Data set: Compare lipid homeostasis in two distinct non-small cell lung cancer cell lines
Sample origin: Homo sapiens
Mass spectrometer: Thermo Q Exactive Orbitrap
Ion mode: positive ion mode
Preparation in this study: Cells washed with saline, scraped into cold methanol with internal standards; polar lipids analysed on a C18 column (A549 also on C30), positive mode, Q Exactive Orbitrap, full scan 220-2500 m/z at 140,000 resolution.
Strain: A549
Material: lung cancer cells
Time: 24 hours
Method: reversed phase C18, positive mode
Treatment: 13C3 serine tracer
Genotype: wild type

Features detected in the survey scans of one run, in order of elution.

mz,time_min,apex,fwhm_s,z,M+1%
937.5722,11.85,4.5e5,3,-,-
304.2991,11.85,4.5e5,31,-,-
755.5736,11.85,3.4e5,5,-,-
965.8622,11.86,8.5e5,6,1,68
1041.9266,11.86,7.0e5,7,-,-
649.5185,11.86,6.2e5,7,-,-
1022.9535,11.86,5.8e5,3,-,-
1122.6670,11.86,5.4e5,9,-,-
708.5419,11.86,5.2e5,6,-,-
752.6036,11.86,4.5e5,6,-,-
729.5238,11.86,4.2e5,7,-,-
765.5369,11.88,2.3e6,3,-,-
711.5652,11.88,2.2e6,7,1,43
826.5090,11.88,1.4e6,6,1,42
806.0609,11.88,7.8e5,6,-,-
774.5494,11.88,7.2e5,5,-,-
1578.1385,11.88,5.2e5,5,-,-
1571.0810,11.88,5.1e5,6,-,-
684.3305,11.88,5.0e5,4,-,-
850.5542,11.89,2.2e6,10,1,62
1554.1445,11.89,1.3e6,6,1,72
1504.1332,11.89,1.3e6,7,1,96
1021.8317,11.89,1.2e6,6,1,57
846.5397,11.89,1.2e6,8,1,56
1567.1473,11.89,1.1e6,9,-,-
730.5742,11.89,9.9e5,10,1,63
754.5743,11.89,8.4e5,5,-,-
683.6056,11.89,8.0e5,11,1,47
704.5789,11.89,6.2e5,10,-,-
580.5290,11.89,5.7e5,16,-,-
799.5572,11.89,5.4e5,7,2,113
630.5518,11.89,3.8e5,9,-,-
888.5251,11.91,1.0e6,6,1,55
1530.1439,11.91,9.0e5,7,1,87
1526.1136,11.91,8.5e5,6,1,69
866.5246,11.91,5.7e5,12,-,-
665.5965,11.91,4.5e5,4,-,-
1548.0928,11.91,4.1e5,7,1,153
546.4876,11.91,3.3e5,10,-,-
912.5689,11.92,2.0e6,7,1,56
726.5041,11.92,1.5e6,7,1,54
720.4943,11.92,1.1e6,10,1,36
1616.1584,11.92,8.8e5,7,1,85
1574.1080,11.92,8.5e5,6,1,71
1592.1629,11.92,8.4e5,5,1,95
1596.0946,11.92,8.2e5,7,1,133
1556.0595,11.92,7.9e5,6,1,85
1572.0919,11.92,7.7e5,12,1,67
819.6573,11.92,6.4e5,7,-,-
1059.9741,11.92,5.9e5,7,-,-
602.4882,11.92,4.7e5,16,-,-
1551.1193,11.92,4.4e5,8,-,-
1009.8671,11.92,3.5e5,4,-,-
338.3407,11.92,3.3e5,16,-,-
810.5048,11.93,2.7e6,7,1,56
522.5965,11.93,2.4e6,8,1,40
867.6320,11.93,1.4e6,8,1,77
1534.0789,11.93,1.4e6,5,1,89
1532.0638,11.93,1.3e6,4,1,67
772.5208,11.93,9.3e5,12,-,-
518.4484,11.93,8.5e5,21,-,-
1552.1257,11.93,8.4e5,6,-,-
563.5016,11.93,8.0e5,6,-,-
1554.0485,11.93,5.2e5,5,-,-
881.6715,11.93,4.5e5,4,-,-
1594.0720,11.93,3.3e5,7,-,-
744.6733,11.93,3.2e5,14,-,-
601.5180,11.95,1.5e6,10,1,63
366.1385,11.95,1.2e6,7,-,-
1450.9133,11.95,1.1e6,6,1,67
657.2347,11.95,9.0e5,15,-,-
804.4896,11.95,8.3e5,5,-,-
741.5871,11.95,8.1e5,4,-,-
778.5726,11.95,8.0e5,7,-,-
600.5194,11.95,4.6e5,11,-,-
1201.8201,11.95,3.6e5,5,-,-
756.9470,11.96,2.5e6,7,2,85
1159.8178,11.96,2.0e6,6,1,70
1247.8338,11.96,1.8e6,7,1,102
632.6335,11.96,1.6e6,7,1,58
805.6149,11.96,1.4e6,10,-,-
204.0863,11.96,1.4e6,6,-,-
880.5805,11.96,8.7e5,8,1,84
650.6422,11.96,8.3e5,8,1,55
589.4164,11.96,7.3e5,4,2,93
581.4156,11.96,6.6e5,3,-,-
531.4612,11.96,5.4e5,87,-,-
667.6155,11.96,4.8e5,15,-,-
794.7222,11.96,3.5e5,5,-,-
1177.8297,11.97,2.5e6,6,1,68
794.6846,11.97,1.7e6,8,1,56
819.2873,11.97,1.1e6,5,-,-
385.2339,11.97,1.0e6,16,-,-
767.9374,11.97,7.4e5,4,-,-
533.4924,11.97,7.4e5,7,-,-
580.4126,11.97,6.1e5,6,2,71
383.3146,11.97,5.4e5,10,-,-
357.3172,11.97,5.1e5,26,-,-
845.6385,11.97,3.1e5,5,-,-
818.5662,11.99,2.4e6,19,-,-
974.7487,11.99,2.3e6,7,1,71
635.4115,11.99,1.5e6,3,2,75
659.5959,11.99,1.3e6,7,-,-
814.7029,11.99,1.2e6,8,1,60
956.7388,11.99,1.1e6,8,1,79
907.8439,11.99,1.0e6,5,1,53
355.2832,11.99,6.7e5,4,-,-
754.9407,11.99,3.9e5,4,-,-
544.4566,12.00,2.7e6,7,1,34
780.5888,12.00,1.5e6,7,1,53
1287.8283,12.00,1.1e6,5,1,105
268.9978,12.00,7.4e5,12,-,-
811.5441,12.00,7.2e5,3,-,-
644.9182,12.00,5.5e5,3,2,114
349.2579,12.00,2.6e5,9,-,-
888.5676,12.01,2.3e6,11,1,63
812.5459,12.01,2.1e6,11,-,-
843.6324,12.01,2.1e6,10,1,50
812.6925,12.01,2.0e6,8,1,60
1289.8329,12.01,1.5e6,6,1,53
822.5391,12.01,1.3e6,9,-,-
864.5227,12.01,1.2e6,5,1,61
677.5248,12.01,1.1e6,6,-,-
850.6740,12.01,1.1e6,5,-,-
828.6911,12.01,1.1e6,5,1,51
737.6115,12.01,8.3e5,3,-,-
458.3909,12.01,7.8e5,23,-,-
1496.9379,12.01,6.5e5,7,-,-
1516.9196,12.01,6.4e5,5,1,134
852.6806,12.01,6.1e5,5,-,-
511.3964,12.01,5.9e5,7,-,-
891.5426,12.01,2.9e5,6,-,-
307.2109,12.01,2.4e5,5,-,-
876.5703,12.03,1.1e6,9,-,-
589.5184,12.03,9.1e5,5,1,50
814.5393,12.03,9.0e5,7,-,-
782.0611,12.03,6.4e5,4,-,-
723.6611,12.03,5.4e5,3,-,-
852.5230,12.03,4.6e5,4,-,-
769.9528,12.03,3.6e5,4,-,-
752.5159,12.04,1.9e6,6,1,60
778.5342,12.04,1.9e6,9,-,-
538.5189,12.04,1.7e6,6,-,-
560.5007,12.04,1.7e6,5,1,39
540.5254,12.04,1.4e6,5,-,-
562.5077,12.04,1.3e6,4,-,-
831.6314,12.04,9.2e5,7,1,51
792.4932,12.06,2.7e6,6,1,48
1518.1504,12.06,2.4e6,4,1,86
607.5069,12.06,1.9e6,6,1,54
1506.1596,12.06,1.0e6,3,1,116
539.5213,12.06,1.0e6,4,-,-
714.5880,12.06,1.0e6,7,-,-
1540.1260,12.06,8.2e5,6,-,-
787.5131,12.06,5.9e5,9,-,-
800.5177,12.06,4.8e5,7,-,-
1504.0684,12.07,2.4e6,5,1,102
757.0502,12.07,2.2e6,4,-,-
814.5065,12.07,1.7e6,5,1,47
687.5626,12.07,1.4e6,5,-,-
282.0497,12.07,1.4e6,38,-,-
841.5278,12.07,1.0e6,7,-,-
920.5555,12.07,9.7e5,5,-,-
786.4801,12.07,8.5e5,4,-,-
981.8573,12.07,8.0e5,7,1,93
1497.0500,12.07,7.9e5,3,-,-
845.5965,12.07,7.4e5,10,-,-
385.2730,12.07,5.8e5,6,-,-
243.2205,12.07,4.5e5,5,-,-
1490.1195,12.08,2.1e6,4,1,107
1452.1357,12.08,9.9e5,4,1,107
714.5031,12.08,9.8e5,7,-,-
1500.1279,12.08,7.9e5,6,-,-
1515.0607,12.08,6.1e5,5,-,-
762.5275,12.08,6.0e5,13,-,-
754.6188,12.10,2.4e6,7,1,45
807.6570,12.10,1.7e6,6,-,-
551.5026,12.10,8.0e5,6,-,-
445.3671,12.10,5.3e5,6,-,-
712.5704,12.11,1.6e6,5,1,47
776.5176,12.11,1.2e6,8,1,42
1503.0557,12.11,7.9e5,4,-,-
1502.1361,12.11,5.2e5,3,-,-
283.2623,12.11,3.9e5,7,-,-
762.4808,12.12,2.7e6,3,-,-
814.5724,12.12,1.4e6,4,-,-
850.4908,12.12,1.1e6,4,-,-
668.6181,12.12,1.1e6,7,-,-
495.4395,12.12,8.4e5,6,-,-
266.2835,12.12,6.1e5,6,-,-
757.6206,12.14,2.5e6,7,1,58
502.2920,12.14,2.2e6,4,-,-
846.5996,12.14,1.8e6,12,1,65
884.6153,12.14,9.3e5,12,-,-
225.0601,12.14,6.4e5,11,-,-
253.1814,12.14,4.3e5,3,-,-
816.5880,12.15,2.4e6,4,-,-
610.1829,12.15,1.9e6,3,-,-
764.5553,12.15,1.7e6,6,-,-
1424.0475,12.15,1.2e6,3,-,-
